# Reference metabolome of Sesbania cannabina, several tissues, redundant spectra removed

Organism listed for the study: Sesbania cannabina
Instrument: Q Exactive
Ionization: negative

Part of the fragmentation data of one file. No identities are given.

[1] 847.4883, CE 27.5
strong (>30%): 80.9640 847.4881
medium (5-30%): 71.0126 78.9846 79.9561 94.9797 148.9907 152.9857 164.9855 225.0071

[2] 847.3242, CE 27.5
strong (>30%): 134.0364 267.0707 443.1194
medium (5-30%): 59.0124 71.0125 75.0075 85.0282 113.0233 193.0506 249.0608

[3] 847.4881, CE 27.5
strong (>30%): 80.9639 847.4880
medium (5-30%): 71.0126 78.9846 79.9561 94.9796 134.9748 148.9905 164.9855 225.0070

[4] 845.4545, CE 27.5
strong (>30%): 171.1018 293.2123 397.1353
medium (5-30%): 59.0126 71.0126 89.0232 101.0233 294.2158 415.1457 785.3987

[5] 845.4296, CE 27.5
strong (>30%): 763.4268
medium (5-30%): 59.0125 71.0125 75.0074 80.9156 89.0234 99.0077 764.4327 785.4117 845.4224

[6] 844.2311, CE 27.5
strong (>30%): 227.0345 255.0297 284.0327 844.2300
medium (5-30%): 59.0125 256.0359 285.0392
weak (<5%): 151.0024 211.0390 283.0248

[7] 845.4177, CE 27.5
strong (>30%): 171.1018 293.2123 397.1346 785.3961
medium (5-30%): 59.0125 71.0125 89.0231 101.0232 113.0234 415.1454

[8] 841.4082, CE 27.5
strong (>30%): 59.0125 71.0126 113.0234 633.3861 651.3954
medium (5-30%): 85.0282 101.0232 669.4064 693.4063 711.4188

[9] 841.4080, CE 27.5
strong (>30%): 59.0126 71.0126 633.3857 651.3959
medium (5-30%): 85.0282 101.0234 113.0234 669.4077 693.4071 711.4161

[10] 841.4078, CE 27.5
strong (>30%): 59.0125 71.0125 651.3953
medium (5-30%): 85.0283 101.0233 113.0233 633.3849 669.4079 693.4064 711.4168

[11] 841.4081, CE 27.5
strong (>30%): 59.0125 71.0126 633.3855 651.3958
medium (5-30%): 85.0282 101.0232 113.0233 669.4066 693.4058 711.4168

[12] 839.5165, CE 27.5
strong (>30%): 293.2123 327.2177
medium (5-30%): 59.0125 171.1018 195.1383 211.1334 229.1440 253.0927 275.2014 294.2150

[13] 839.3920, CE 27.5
strong (>30%): 59.0126 71.0126 649.3802
medium (5-30%): 85.0283 101.0233 113.0234 487.3289 631.3713 667.3927 709.4012

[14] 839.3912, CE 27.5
strong (>30%): 59.0125 71.0126 85.0283 113.0234 649.3803
medium (5-30%): 72.9918 101.0232 193.0344 631.3700 709.4022

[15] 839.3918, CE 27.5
strong (>30%): 59.0126 71.0126 631.3701 649.3807
medium (5-30%): 85.0283 89.0233 101.0232 113.0234 667.3905 709.4014

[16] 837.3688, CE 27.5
strong (>30%): 59.0126 71.0125 171.1021 329.2330 545.3339 783.3821 793.3854 801.3945 837.3708
medium (5-30%): 819.4036

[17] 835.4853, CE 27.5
strong (>30%): 197.1177 253.0927 289.1810 291.1967 307.1916 309.2071
medium (5-30%): 59.0125 111.0804 209.1177 245.1907

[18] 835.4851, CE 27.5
strong (>30%): 197.1176 253.0926 289.1810 291.1968 307.1914 309.2071
medium (5-30%): 59.0125 101.0233 209.1177 245.1909

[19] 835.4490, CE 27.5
strong (>30%): 59.0126 183.1384
medium (5-30%): 71.0125 85.0283 89.0232 101.0232 113.0234 165.1275 227.1283 569.3856

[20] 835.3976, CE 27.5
strong (>30%): 59.0126 183.1383 835.4003
medium (5-30%): 71.0125 85.0282 89.0232 101.0232 113.0232 165.1280 569.3850

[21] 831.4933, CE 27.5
strong (>30%): 79.9560 80.9639 225.0070 831.4933
medium (5-30%): 71.0125 78.9847 94.9796 134.9749 148.9905 164.9854

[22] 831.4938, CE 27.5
strong (>30%): 79.9561 80.9639 831.4934
medium (5-30%): 71.0125 78.9846 94.9797 148.9905 152.9855 164.9855 225.0070

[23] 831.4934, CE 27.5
strong (>30%): 80.9639 831.4938
medium (5-30%): 71.0126 78.9847 79.9561 94.9797 148.9904 152.9855 164.9854 225.0070

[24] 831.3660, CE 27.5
strong (>30%): 183.1383 211.1334 657.3492
medium (5-30%): 59.0125 71.0125 115.0027 174.0161 175.0239 658.3524 813.3555

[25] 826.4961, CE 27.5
strong (>30%): 102.0549 209.1178 277.2174
medium (5-30%): 227.1286 235.0821 253.0923 278.2204 782.4642
weak (<5%): 101.0233 210.1207

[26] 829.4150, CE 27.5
strong (>30%): 75.0075 145.0287 793.4377
medium (5-30%): 85.0283 113.0233 119.0492 433.2598 569.3874 631.3857 794.4417

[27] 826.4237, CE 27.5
strong (>30%): 61.9870 763.4271
medium (5-30%): 71.0126 764.4304
weak (<5%): 59.0124 75.0075 85.0283 99.0075 113.0234 455.3536

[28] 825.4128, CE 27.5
strong (>30%): 59.0125 71.0125 635.4013
medium (5-30%): 85.0283 101.0232 113.0233 617.3917 653.4118 677.4123 695.4211

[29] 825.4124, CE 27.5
strong (>30%): 59.0125 71.0126 635.4013
medium (5-30%): 85.0283 99.0075 101.0233 113.0234 617.3900 653.4106 695.4216

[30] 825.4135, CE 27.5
strong (>30%): 59.0125 71.0126 96.9590 635.4013
medium (5-30%): 85.0282 101.0233 113.0233 617.3907 653.4110 695.4203

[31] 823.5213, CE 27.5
strong (>30%): 209.1177 291.1967 309.2064
medium (5-30%): 111.0804 151.1119 165.1278 179.1071 181.1226 191.1074 277.2174

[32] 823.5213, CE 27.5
strong (>30%): 277.2171 327.2176
medium (5-30%): 71.0125 85.0283 171.1018 211.1334 235.0818 253.0925 278.2204 309.2071

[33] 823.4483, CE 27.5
strong (>30%): 823.4481
medium (5-30%): 59.0125 71.0126 75.0075 85.0283 89.0233 95.0128 99.0077 101.0234 113.0235

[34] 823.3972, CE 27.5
strong (>30%): 59.0126 71.0126 113.0234 633.3858
medium (5-30%): 73.0283 85.0283 89.0232 101.0233 651.3969 693.4081

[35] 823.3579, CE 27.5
strong (>30%): 99.9246 115.9196 116.9275
medium (5-30%): 71.0125 96.9589 98.9546 277.2164 318.0045 787.3354 823.3560

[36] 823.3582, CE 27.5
strong (>30%): 99.9246 115.9197 116.9274
medium (5-30%): 96.9589 98.9548 99.0079 277.2172 318.0051 787.3373 823.3546

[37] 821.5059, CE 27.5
strong (>30%): 197.1176 293.2122 309.2070
medium (5-30%): 111.0806 195.1387 211.1334 253.0925 275.2015 291.1967 294.2155

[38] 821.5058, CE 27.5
strong (>30%): 211.1333 291.1966 293.2123
medium (5-30%): 61.9870 171.1020 253.0926 265.1064 275.2020 294.2150 309.2076

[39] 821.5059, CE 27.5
strong (>30%): 197.1177 253.0927 293.2123 309.2070
medium (5-30%): 59.0126 111.0805 195.1384 211.1332 291.1966 294.2151

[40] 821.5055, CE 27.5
strong (>30%): 293.2121 309.2071
medium (5-30%): 96.9589 197.1175 253.0925 277.2176 289.1810 291.1966 292.2001 294.2149

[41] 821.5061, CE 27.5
strong (>30%): 293.2122 309.2071
medium (5-30%): 171.1018 195.1379 197.1176 223.1336 253.0927 275.2019 291.1967 294.2162

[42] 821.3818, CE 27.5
strong (>30%): 59.0125 71.0126 113.0234
medium (5-30%): 73.0282 85.0282 89.0232 101.0232 631.3696 649.3773 691.3941

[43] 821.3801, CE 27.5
strong (>30%): 59.0125 71.0125 113.0234
medium (5-30%): 73.0282 85.0283 89.0232 101.0233 131.0453 631.3707 649.3795

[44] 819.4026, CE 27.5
strong (>30%): 59.0126 71.0126 183.1384 211.1335 527.3227 819.4018
medium (5-30%): 89.0232 101.0233 113.0234 528.3253

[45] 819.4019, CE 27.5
strong (>30%): 59.0125 819.4017
medium (5-30%): 71.0125 89.0232 101.0233 113.0233 171.1017 233.1543 403.2489 421.2596

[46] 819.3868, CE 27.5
strong (>30%): 80.9639 225.0069 819.3821
medium (5-30%): 71.0124 78.9845 79.9561 94.9797 148.9902 152.9850 164.9853

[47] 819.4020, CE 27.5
strong (>30%): 59.0126 71.0125 819.4021
medium (5-30%): 89.0231 171.1018 209.1175 211.1338 233.1541 403.2489 801.3945

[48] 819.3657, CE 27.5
strong (>30%): 59.0126 71.0126 183.1384 211.1335 527.3225
medium (5-30%): 85.0283 89.0232 101.0233 113.0234 528.3260

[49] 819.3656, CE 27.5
strong (>30%): 59.0126 527.3228
medium (5-30%): 71.0126 73.0282 85.0282 101.0233 113.0234 528.3258
weak (<5%): 83.0127 509.3144

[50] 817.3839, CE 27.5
strong (>30%): 59.0125 141.0161
medium (5-30%): 277.2176 397.1352
weak (<5%): 61.9870 71.0126 359.2201 415.1474 419.1184 437.1267

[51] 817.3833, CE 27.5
strong (>30%): 59.0125 141.0161
medium (5-30%): 61.9870 96.9921 277.2169 359.2214 397.1343
weak (<5%): 97.0284 419.1181 437.1268

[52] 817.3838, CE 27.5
strong (>30%): 59.0125 141.0160
medium (5-30%): 61.9870 277.2174 397.1351
weak (<5%): 71.0126 89.0230 359.2212 415.1467 437.1282

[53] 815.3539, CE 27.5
strong (>30%): 96.9589
weak (<5%): 79.9562 114.9330 116.9275 184.9760 729.3524

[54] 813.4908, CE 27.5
strong (>30%): 246.1497 277.2172 317.1871
medium (5-30%): 59.0126 71.0125 101.0233 235.0819 253.0923 278.2210
weak (<5%): 209.1178

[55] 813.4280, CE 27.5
strong (>30%): 88.9868
medium (5-30%): 60.9919 80.9639 277.2181 723.4340 813.4329
weak (<5%): 70.9485 78.9577 116.9271 183.1384

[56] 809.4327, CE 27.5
strong (>30%): 809.4332
medium (5-30%): 59.0125 71.0126 75.0075 85.0282 89.0232 99.0076 101.0233 113.0233
weak (<5%): 629.3699

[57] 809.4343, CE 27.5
strong (>30%): 809.4330
medium (5-30%): 59.0125 71.0125 75.0074 85.0283 89.0232 99.0076 101.0233 113.0233
weak (<5%): 95.0126

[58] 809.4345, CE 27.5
strong (>30%): 809.4330
medium (5-30%): 59.0126 71.0126 75.0074 83.0126 85.0283 89.0232 99.0076 101.0232 113.0234

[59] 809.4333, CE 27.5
strong (>30%): 71.0126 809.4331
medium (5-30%): 59.0125 75.0075 85.0283 89.0231 95.0127 99.0076 101.0232 113.0234

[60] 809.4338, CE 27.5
strong (>30%): 59.0125 71.0126 75.0074 809.4305
medium (5-30%): 85.0283 89.0233 101.0234 113.0234 661.3615 662.3628

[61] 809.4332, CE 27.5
strong (>30%): 75.0075 85.0283 809.4332
medium (5-30%): 57.0333 59.0125 71.0126 87.0076 99.0075 113.0234 471.3467

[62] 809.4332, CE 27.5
strong (>30%): 809.4331
medium (5-30%): 59.0125 71.0126 75.0076 85.0282 89.0231 99.0076 101.0233 113.0234
weak (<5%): 95.0127

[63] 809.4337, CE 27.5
strong (>30%): 809.4334
medium (5-30%): 59.0126 69.9469 71.0126 75.0075 85.0283 89.0232 99.0076 101.0232 113.0233

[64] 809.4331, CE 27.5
strong (>30%): 809.4330
medium (5-30%): 59.0126 71.0125 75.0075 85.0284 89.0232 99.0076 101.0234 113.0235 471.3517

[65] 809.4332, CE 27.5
strong (>30%): 809.4329
medium (5-30%): 59.0125 71.0126 75.0075 85.0282 89.0231 99.0076 101.0232 113.0233
weak (<5%): 95.0126

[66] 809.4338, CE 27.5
strong (>30%): 59.0125 71.0126 75.0074 809.4305
medium (5-30%): 85.0283 89.0233 101.0234 113.0234 661.3615 662.3628

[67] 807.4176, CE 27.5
strong (>30%): 807.4175
medium (5-30%): 59.0125 71.0126 75.0075 85.0283 89.0232 95.0128 99.0076 101.0232 113.0234

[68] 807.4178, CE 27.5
strong (>30%): 807.4174
medium (5-30%): 59.0125 71.0126 85.0283 89.0233 99.0076 101.0232 113.0234 423.3272 537.3602

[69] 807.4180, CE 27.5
strong (>30%): 807.4175
medium (5-30%): 59.0125 71.0126 75.0076 85.0283 89.0232 99.0076 101.0233 113.0233 469.3321

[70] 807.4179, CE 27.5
strong (>30%): 807.4178
medium (5-30%): 59.0125 71.0126 75.0075 85.0283 89.0232 96.9590 99.0077 101.0233 113.0234

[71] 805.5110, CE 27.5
strong (>30%): 291.1966
medium (5-30%): 111.0806 195.1385 277.2169 292.2002
weak (<5%): 57.0331 167.1069 177.1273 179.1065 247.2080

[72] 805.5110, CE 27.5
strong (>30%): 291.1967
medium (5-30%): 80.9639 185.1177 277.2173 292.2006
weak (<5%): 121.1011 125.0963 253.0923 263.2014 273.1863

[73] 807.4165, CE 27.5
strong (>30%): 75.0074 807.4177
medium (5-30%): 59.0125 71.0125 85.0282 96.9590 99.0075 113.0233 515.2880 645.3617

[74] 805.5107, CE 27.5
strong (>30%): 293.2122
medium (5-30%): 195.1384 223.1333 253.0927 275.2018 294.2153
weak (<5%): 59.0125 71.0125 101.0232 249.1106

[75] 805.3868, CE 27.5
strong (>30%): 59.0125 71.0126 113.0233 615.3748
medium (5-30%): 85.0282 89.0232 101.0234 211.1334 633.3823 745.3517

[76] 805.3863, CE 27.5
strong (>30%): 96.9589 183.1383 211.1335 657.3491
medium (5-30%): 71.0126 165.1275 241.1442 658.3525 687.3591 697.3418

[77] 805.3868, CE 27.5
strong (>30%): 59.0125 71.0126 113.0233 615.3748
medium (5-30%): 85.0282 89.0232 101.0234 211.1334 633.3823 745.3517

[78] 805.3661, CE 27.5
strong (>30%): 745.3485
medium (5-30%): 72.9919 116.9860 118.9651 132.9807 685.3276 746.3521
weak (<5%): 59.0124 71.0126 144.9804

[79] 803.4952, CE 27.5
strong (>30%): 277.2172
medium (5-30%): 59.0125 71.0125 171.1018 249.1492 253.0927 278.2202 289.1809 307.1914 785.4847

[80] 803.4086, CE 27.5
strong (>30%): 803.4064
medium (5-30%): 59.0125 71.0125 89.0233 96.9589 101.0231 113.0233 211.1331 387.2534 405.2655

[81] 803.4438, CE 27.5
strong (>30%): 96.9590 211.1335 225.1128 803.4442
medium (5-30%): 59.0126 71.0126 99.0076 181.1226 207.1021 397.1353

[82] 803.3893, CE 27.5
strong (>30%): 79.9561 80.9639 225.0070 803.3889
medium (5-30%): 61.9870 71.0126 78.9846 94.9796 148.9904 164.9855

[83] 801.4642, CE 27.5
strong (>30%): 61.9871 209.1182 277.2169 289.1801 293.2117
medium (5-30%): 71.0126 78.9578 80.9639 201.1127 253.0928

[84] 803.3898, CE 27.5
strong (>30%): 79.9561 80.9639 803.3892
medium (5-30%): 71.0126 94.9796 126.9027 148.9905 152.9855 164.9854 225.0070

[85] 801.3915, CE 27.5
strong (>30%): 59.0125 71.0126 89.0232 101.0232 171.1019 233.1541 249.1492 403.2489 783.3809 801.3916

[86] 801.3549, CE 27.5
strong (>30%): 59.0125 71.0126 113.0233
medium (5-30%): 73.0282 85.0284 89.0232 101.0232 233.1543 611.3441 783.3803

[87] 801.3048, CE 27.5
strong (>30%): 59.0126 71.0126 89.0233 211.1336 241.1444 315.0151 330.0378 397.1345 415.1465 639.2856

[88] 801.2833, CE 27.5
strong (>30%): 59.0126 267.0721 387.1662 413.1089
medium (5-30%): 71.0126 85.0283 113.0234 119.0493 163.0392 249.0621

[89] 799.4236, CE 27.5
strong (>30%): 78.9578 80.9640 201.1126 209.1177 255.2328 709.3824 799.4230
medium (5-30%): 96.9683 241.0115 781.4103

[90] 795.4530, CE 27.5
strong (>30%): 795.4534
medium (5-30%): 59.0125 71.0126 75.0075 85.0283 89.0231 95.0126 99.0076 101.0232 113.0234

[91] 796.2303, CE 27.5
strong (>30%): 151.0029 177.0181 301.0351 323.0428 324.0508 341.0545 778.2189 796.2269
medium (5-30%): 162.0190 204.0293

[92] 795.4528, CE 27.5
strong (>30%): 795.4526
medium (5-30%): 59.0125 71.0125 72.9918 75.0075 85.0283 89.0232 99.0077 101.0232 113.0233

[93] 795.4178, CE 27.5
strong (>30%): 795.4175
medium (5-30%): 59.0125 71.0126 75.0075 85.0283 87.0076 89.0232 99.0076 113.0234 487.3447

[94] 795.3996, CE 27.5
strong (>30%): 59.0125 141.0160
medium (5-30%): 255.2330 397.1358
weak (<5%): 71.0126 89.0231 101.0234 337.2359 419.1162 437.1266

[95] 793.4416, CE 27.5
strong (>30%): 80.9639 793.4407
medium (5-30%): 71.0126 78.9846 79.9560 94.9796 148.9906 152.9853 164.9854 225.0070

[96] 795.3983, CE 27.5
strong (>30%): 59.0125 141.0159
medium (5-30%): 255.2323 277.2167 337.2354 397.1346
weak (<5%): 71.0126 101.0234 171.1022 437.1285

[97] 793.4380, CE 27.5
strong (>30%): 793.4386
medium (5-30%): 59.0126 71.0125 75.0075 85.0283 89.0231 99.0076 101.0232 113.0234 571.3915

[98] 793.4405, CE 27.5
strong (>30%): 793.4379
medium (5-30%): 59.0125 71.0126 75.0074 85.0282 89.0232 99.0076 101.0232 113.0233
weak (<5%): 95.0126

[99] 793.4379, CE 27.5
strong (>30%): 793.4374
medium (5-30%): 59.0125 71.0125 75.0074 85.0282 89.0231 95.0128 99.0076 101.0232 113.0235

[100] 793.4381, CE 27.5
strong (>30%): 75.0075 793.4380
medium (5-30%): 57.0332 59.0126 71.0126 85.0283 99.0078 113.0233
weak (<5%): 455.3531 631.3842
